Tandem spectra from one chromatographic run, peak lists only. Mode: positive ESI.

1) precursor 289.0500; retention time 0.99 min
major (40-100%) | 261.055
moderate (10-40%) | 279.065 192.034
minor (0-10%) | 215.049 243.044 174.023 217.065 84.960 220.029 222.045 233.061 206.049 284.072 207.021 238.038 235.076 231.044 289.050 236.024 229.028

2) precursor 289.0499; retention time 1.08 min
major (40-100%) | 261.055
moderate (10-40%) | 279.066 192.033
minor (0-10%) | 215.049 243.044 174.023 217.065 284.071 233.059 84.960 207.021 222.044 220.028 206.049 231.044 235.076 289.050 210.045 244.029 132.081 204.033

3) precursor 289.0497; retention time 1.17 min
major (40-100%) | 261.055
moderate (10-40%) | 279.065 192.033
minor (0-10%) | 215.050 243.044 217.065 174.023 220.029 84.960 207.020 289.051 235.075 236.024 233.061 238.039 210.044 284.070 231.046

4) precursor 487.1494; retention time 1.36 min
major (40-100%) | 441.143
moderate (10-40%) | 279.090 297.101 321.101 219.018 237.029
minor (0-10%) | 261.081 303.091 339.111 487.151 315.112 98.976 260.021 116.986 375.762 158.997 459.153 249.080 177.007 227.754 455.366 82.991 204.164

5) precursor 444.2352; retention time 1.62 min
major (40-100%) | 212.092 194.081
moderate (10-40%) | 182.081 271.108 363.156 152.071 399.178 381.167
minor (0-10%) | 166.087 317.114 200.092 299.103 335.123 110.060 331.129 288.124 243.114 228.025

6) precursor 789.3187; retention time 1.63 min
major (40-100%) | 391.148 421.159
moderate (10-40%) | 206.043 221.066
minor (0-10%) | 208.057 222.074 204.064 403.149 234.074 341.111 179.056 373.139 220.058 162.053 359.124 491.346 549.317 735.658

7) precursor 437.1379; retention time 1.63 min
major (40-100%) | 208.058
moderate (10-40%) | 192.063 419.115 268.050
minor (0-10%) | 134.021 222.074 148.037 180.063 373.070 286.061 83.010 240.084 220.059 104.912

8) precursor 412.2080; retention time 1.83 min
major (40-100%) | 335.124 271.108 287.103 299.103
moderate (10-40%) | 317.113 281.092 305.113 245.092 229.097 243.113
minor (0-10%) | 257.092 289.117 259.108 331.130 166.086 349.141 273.123 253.098 288.125 239.082 201.102 361.072 250.105 200.071 256.084 173.036

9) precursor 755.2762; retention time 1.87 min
major (40-100%) | 389.133 357.106
moderate (10-40%) | 313.116
minor (0-10%) | 369.153 207.050 409.184 653.190 258.948 540.979 102.994

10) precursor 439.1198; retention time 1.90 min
major (40-100%) | 439.119
moderate (10-40%) | 206.082 277.107
minor (0-10%) | 266.103 162.091 301.959 170.016 275.710 290.732 119.951

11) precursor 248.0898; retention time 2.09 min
major (40-100%) | 248.090
minor (0-10%) | 144.088

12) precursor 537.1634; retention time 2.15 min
major (40-100%) | 177.055 199.064
moderate (10-40%) | 145.029 99.044
minor (0-10%) | 181.054 81.034 529.136 117.055 159.117 138.091 242.308 293.253

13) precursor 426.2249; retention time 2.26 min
major (40-100%) | 166.087
moderate (10-40%) | 198.076 299.102
minor (0-10%) | 331.126 152.071 317.113 143.107 154.087 244.216 293.215 149.968

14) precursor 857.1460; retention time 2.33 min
major (40-100%) | 403.033 385.024
moderate (10-40%) | 409.024 427.031 811.141 415.033 421.041
minor (0-10%) | 433.050 397.020 320.361 123.157 307.868 84.016

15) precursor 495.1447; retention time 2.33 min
major (40-100%) | 495.143
moderate (10-40%) | 421.110 163.039
minor (0-10%) | 451.195 81.870 121.028 143.834 193.067

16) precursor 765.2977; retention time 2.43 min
major (40-100%) | 234.074
moderate (10-40%) | 228.064 391.148
minor (0-10%) | 179.056 733.267 208.059 178.048 365.111 162.052 227.056

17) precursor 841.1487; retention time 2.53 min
major (40-100%) | 387.039 369.029
moderate (10-40%) | 393.030 411.039 334.089 795.144 270.038 399.040 381.029
minor (0-10%) | 675.103 471.059 351.017 693.110 453.053 345.027 405.045 373.137 497.798 141.185 199.956 287.698

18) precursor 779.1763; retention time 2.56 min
major (40-100%) | 779.182
moderate (10-40%) | 437.083 234.074 455.095
minor (0-10%) | 163.039 419.072 179.056 574.608

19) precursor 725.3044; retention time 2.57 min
major (40-100%) | 194.082 204.066 212.092
moderate (10-40%) | 182.082 152.071 166.087 301.118 172.040 325.119 357.145 319.129
minor (0-10%) | 333.145 315.134 283.108 259.108 200.092 343.130 508.211 323.103 138.092 122.060 190.051 136.076 524.203 124.076 337.140 255.113 351.155

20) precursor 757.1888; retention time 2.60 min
major (40-100%) | 163.039 313.071
moderate (10-40%) | 283.060 337.071 147.044 367.083 433.115 415.103 220.097
minor (0-10%) | 329.065 252.123 397.093 319.129 301.119 182.082 194.081 379.083 145.029 299.056 212.093 135.044 335.124 307.080 359.125 271.061 271.108 349.071 361.071

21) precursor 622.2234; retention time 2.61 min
major (40-100%) | 329.111 474.162
moderate (10-40%) | 443.143 302.124 415.147
minor (0-10%) | 271.106 167.031 442.134 387.117 383.122 411.118 457.157 270.098 301.117

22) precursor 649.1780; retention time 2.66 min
major (40-100%) | 603.176 279.090
moderate (10-40%) | 297.101 441.144 261.080 333.102 269.033 423.132 293.034 251.022 255.019
minor (0-10%) | 264.067 307.085 282.078 351.111 98.975 170.996 315.113 321.104 279.017 303.091 459.135 393.122 273.029 325.095 84.960 255.056 237.028

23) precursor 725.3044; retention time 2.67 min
major (40-100%) | 204.066 194.081 212.092
moderate (10-40%) | 182.081 152.071 166.086 301.118 172.040 325.118 357.145 319.129 333.145
minor (0-10%) | 315.134 283.108 323.102 200.092 508.209 259.108 190.051 343.128 122.060 136.076 351.155 138.091 124.076 494.189 339.135 297.123

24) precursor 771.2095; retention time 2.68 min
major (40-100%) | 177.055
moderate (10-40%) | 313.071 145.029 283.060 337.071
minor (0-10%) | 415.103 433.113 367.082 379.082 321.097 397.093 339.107 349.071 271.060 309.075 182.081 117.034 361.072 194.081 323.091 212.092 295.060 81.034 373.141 372.132 301.118 325.081 341.114

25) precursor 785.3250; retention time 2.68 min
major (40-100%) | 226.108
moderate (10-40%) | 303.134 333.145 371.125 319.130 349.140 332.137 331.129 534.188 182.081
minor (0-10%) | 343.129 339.098 136.076 315.134 564.196 285.087 671.235 317.113 271.107 311.101 289.118 301.118 351.156 566.213 350.148 629.226 345.144 357.108

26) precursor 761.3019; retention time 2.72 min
major (40-100%) | 179.055 248.090
moderate (10-40%) | 761.301 180.063 380.135 405.164
minor (0-10%) | 148.037 379.127 536.201 162.053 222.074 321.121 226.048 226.107

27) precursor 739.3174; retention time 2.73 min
major (40-100%) | 226.108
moderate (10-40%) | 204.066 333.145 182.081
minor (0-10%) | 194.081 373.140 341.114 212.092 172.039 357.145 152.071 166.086 136.075 200.091 351.156 371.126 301.119 319.129 271.109 339.098 582.207 315.133 259.107 335.123 345.145 273.124 165.079

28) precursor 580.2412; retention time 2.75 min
major (40-100%) | 163.039
moderate (10-40%) | 177.055 145.028 178.058
minor (0-10%) | 165.092 307.082 181.050 325.092 164.043 121.065 223.134 117.033 241.303 81.033 146.032 173.012 290.328 282.908 187.898

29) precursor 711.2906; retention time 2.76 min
major (40-100%) | 194.081 212.092 182.081 399.156 301.118
moderate (10-40%) | 319.130 311.103 320.132 302.121 259.108 343.128 152.071 367.130 373.141
minor (0-10%) | 163.040 339.133 325.119 156.065 260.113 480.735 438.167 204.066 338.141 563.179 138.055 456.310 617.448 283.107

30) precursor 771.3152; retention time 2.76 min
major (40-100%) | 182.081 177.055 313.071 194.082
moderate (10-40%) | 212.092 145.029 283.060 371.124 207.066 337.071 373.140 508.172 341.114 301.118 339.098 540.199 136.076 200.092 311.103 415.102 433.115 367.083 379.082 343.130 313.118 208.069 259.107 319.128

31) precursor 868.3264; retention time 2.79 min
major (40-100%) | 563.191
moderate (10-40%) | 564.198 578.176 164.071 502.164
minor (0-10%) | 656.211 136.076 492.178 430.133 516.139 531.164 520.176 523.200 472.149 534.189 460.151 474.166 488.145 414.146 532.171 470.133 476.180 519.165 504.175 461.161 546.152 400.129 412.128

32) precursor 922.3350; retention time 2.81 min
major (40-100%) | 586.181 554.153 774.269 618.206
moderate (10-40%) | 717.264 510.164 179.056 560.196 558.185 542.189
minor (0-10%) | 526.158 759.249 482.169 742.245 737.049 511.137 514.153 90.953 321.165 164.794

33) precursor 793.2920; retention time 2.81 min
major (40-100%) | 234.074
moderate (10-40%) | 179.055 394.114
minor (0-10%) | 208.058 761.264 389.133 222.074 729.237 793.289 393.107 362.087 391.147 363.095 379.092 562.180 561.178 528.179 748.097 162.053 530.148

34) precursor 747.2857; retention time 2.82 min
major (40-100%) | 361.080 747.287
moderate (10-40%) | 179.055 299.076 715.259 234.074 393.107 339.096 317.090
minor (0-10%) | 683.232 243.086 559.191 177.055 474.159 398.744 351.896 76.922

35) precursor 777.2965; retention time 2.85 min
major (40-100%) | 391.091 588.196 777.297 423.117
moderate (10-40%) | 369.107 329.089 347.102 620.221
minor (0-10%) | 234.075 314.064 745.276 390.086 589.196 440.350 633.693 317.090 184.020 206.824 107.887

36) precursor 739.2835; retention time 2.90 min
major (40-100%) | 399.119 369.109 368.101 400.127
moderate (10-40%) | 534.188 566.214 341.114 401.135 582.210 367.093 295.108 182.081 339.098 475.138
minor (0-10%) | 387.119 279.077 166.087 281.092 309.087 353.114 325.119 323.103 447.144 138.092 533.179 293.091 296.117 493.149

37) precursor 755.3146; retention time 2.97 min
major (40-100%) | 566.215 369.109
moderate (10-40%) | 401.135 368.101 315.098 400.126 534.187 387.120 347.124 598.203
minor (0-10%) | 341.116 220.097 538.217 234.113 166.087 325.117 243.113 138.092 506.191 286.205 476.148 351.097 655.234 299.105 507.787 386.116 269.092 207.066

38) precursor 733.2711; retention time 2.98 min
major (40-100%) | 429.164 179.055 733.271 379.091
moderate (10-40%) | 300.085 566.175 273.098 299.077 369.142 272.089
minor (0-10%) | 274.105 411.114 177.055 410.111 163.040 549.173 378.081 299.147 180.060 249.014 353.784 673.434 361.332 145.028 111.021 168.916 131.050 94.081

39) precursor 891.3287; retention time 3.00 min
major (40-100%) | 425.132 393.106 457.159
moderate (10-40%) | 361.081
minor (0-10%) | 365.113 375.095 397.138 411.117 457.223 349.117 321.120

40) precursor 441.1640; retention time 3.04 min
major (40-100%) | 409.138
moderate (10-40%) | 441.165 377.111
minor (0-10%) | 379.128

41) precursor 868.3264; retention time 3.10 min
major (40-100%) | 563.191
moderate (10-40%) | 564.199 578.177 164.071 502.162
minor (0-10%) | 492.178 460.148 136.076 430.135 531.164 534.190 474.169 523.197 520.180 516.143 472.152 546.148 476.192 461.156 414.147 488.146 536.163 258.076 475.176 498.129 470.133 444.159 446.179

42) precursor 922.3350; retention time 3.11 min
major (40-100%) | 586.180 554.153 774.272 618.208
moderate (10-40%) | 717.272 177.055 526.158 558.189 560.201
minor (0-10%) | 179.055 514.159 759.243 602.168 609.843 349.080 377.080 751.244 392.761 207.065 117.087 207.864 102.118 139.154

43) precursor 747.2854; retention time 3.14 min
major (40-100%) | 566.176 429.164 747.286
moderate (10-40%) | 179.056 300.084 299.076 410.110 378.082 272.090
minor (0-10%) | 369.143 715.258 148.037 273.098 534.149 341.112 393.106 397.137 559.193 591.218 581.200 544.164 379.091 301.117 274.105 309.086 217.844 319.062 268.058

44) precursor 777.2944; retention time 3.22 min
major (40-100%) | 425.096 606.207 777.295
moderate (10-40%) | 302.100 621.231 596.189 329.088 459.174 574.180 314.061 341.110 440.121 298.068 441.127 439.113 393.070 288.083
minor (0-10%) | 283.046 313.073 315.072 620.223 489.238 159.972 303.109 197.053

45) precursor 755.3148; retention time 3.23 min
major (40-100%) | 417.129 598.241 566.213
moderate (10-40%) | 305.112 287.104 306.098 280.117 385.104 136.076 387.155 276.087
minor (0-10%) | 369.143 534.190 432.152 259.108 275.079 381.109 319.126 241.097 508.174 327.135 371.125 166.087 154.050 428.907 358.127 641.217 138.092

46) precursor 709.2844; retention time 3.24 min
major (40-100%) | 194.081 212.092
moderate (10-40%) | 204.066 152.071 325.107 175.040 182.081 133.029 149.060 305.113 287.103 333.145
minor (0-10%) | 301.118 166.087 319.130 150.091 201.055 309.123 136.076 137.060 165.054 233.061 172.040 212.072 315.134 108.081 283.108 293.080

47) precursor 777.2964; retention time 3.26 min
major (40-100%) | 425.096 606.207 777.293 329.088
moderate (10-40%) | 621.233 302.100 314.064 459.174 596.187 440.119 341.111 574.178 298.069 393.069 441.128 283.045 439.112 288.085
minor (0-10%) | 620.223 330.096 589.203 315.071 409.103 588.191 408.092 455.141 303.107 309.084

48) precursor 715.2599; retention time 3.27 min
major (40-100%) | 715.259
moderate (10-40%) | 527.168 429.163 559.193 683.230 179.055 273.097
minor (0-10%) | 272.088 299.077 327.096 542.190 500.178 279.075 215.108 274.107 456.190 297.086 369.144 482.167 363.097 310.092 528.173 497.207 401.904 241.072 156.004 250.101

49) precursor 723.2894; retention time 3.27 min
major (40-100%) | 566.214
moderate (10-40%) | 534.188 306.097
minor (0-10%) | 248.092 280.118 502.162 474.169 278.066 301.118 442.139 305.113 456.155 287.102 506.190 136.076 484.151 293.091 275.078 444.157 414.146 276.086 381.110 516.177 357.146 249.100 355.130 241.097

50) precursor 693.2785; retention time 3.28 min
major (40-100%) | 250.108 218.082
moderate (10-40%) | 305.113 339.135 287.103 504.177 536.201 236.093 357.143 371.162
minor (0-10%) | 351.098 154.050 136.076 246.076 264.087 241.098 269.093 177.056 263.079 321.123 158.060 488.181 259.107 401.128 219.091 311.140 119.010 111.979

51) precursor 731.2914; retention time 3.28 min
major (40-100%) | 234.074
moderate (10-40%) | 207.065 391.149
minor (0-10%) | 179.056 175.039 364.141 731.284 162.053 363.132 458.167 147.044 177.055 180.065

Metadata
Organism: Cucumis melo (melon)
Acquired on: Q Exactive
Study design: Melon leaves were inoculated with Pseudomonas chlororaphis, Bacbacillus subtilis, a triple mutant, or combinations, to see how bacterization changes the leaf metabolome. Untreated leaves serve as controls, sampled 5 days after treatment.
This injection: time: 5 days; treatment: co-inoculation Pseudomonas chlororaphis 1606 + Bacillus subtilis 3610; material: leaves
Title: bacterized leaves
Tags: Leaves changes after bacterization
